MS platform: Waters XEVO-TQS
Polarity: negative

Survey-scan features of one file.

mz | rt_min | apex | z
267.730 | 0.22 | 4.2e6 | -
185.913 | 0.22 | 4.0e6 | -
157.103 | 0.26 | 4.0e6 | -
290.072 | 0.26 | 3.3e6 | -
185.721 | 0.26 | 3.0e6 | -
310.045 | 0.26 | 2.6e6 | -
156.847 | 0.31 | 4.1e6 | -
289.944 | 0.31 | 3.9e6 | -
171.188 | 0.31 | 3.5e6 | -
241.994 | 0.31 | 3.2e6 | -
213.185 | 0.31 | 2.9e6 | -
140.713 | 0.31 | 2.4e6 | -
268.050 | 0.35 | 3.6e6 | -
274.708 | 0.35 | 3.2e6 | -
174.837 | 0.35 | 2.8e6 | -
125.796 | 0.40 | 3.8e6 | -
140.777 | 0.40 | 2.4e6 | -
169.139 | 0.44 | 4.0e6 | -
310.237 | 0.44 | 3.8e6 | -
241.290 | 0.44 | 3.5e6 | -
310.173 | 0.48 | 3.1e6 | -
150.957 | 0.48 | 3.0e6 | -
140.841 | 0.48 | 2.8e6 | -
217.475 | 0.53 | 4.0e6 | -
249.036 | 0.53 | 3.3e6 | -
217.795 | 0.57 | 3.4e6 | -
263.953 | 0.57 | 3.4e6 | -
274.964 | 0.57 | 3.2e6 | -
213.057 | 0.62 | 3.9e6 | -
289.368 | 0.62 | 3.2e6 | -
274.772 | 0.62 | 3.2e6 | -
156.719 | 0.62 | 3.1e6 | -
274.836 | 0.62 | 2.8e6 | -
268.114 | 0.62 | 2.7e6 | -
265.041 | 0.66 | 3.3e6 | -
220.932 | 0.66 | 3.1e6 | -
200.637 | 0.66 | 3.0e6 | -
158.383 | 0.66 | 2.9e6 | -
221.124 | 0.66 | 2.8e6 | -
151.021 | 0.70 | 3.3e6 | -
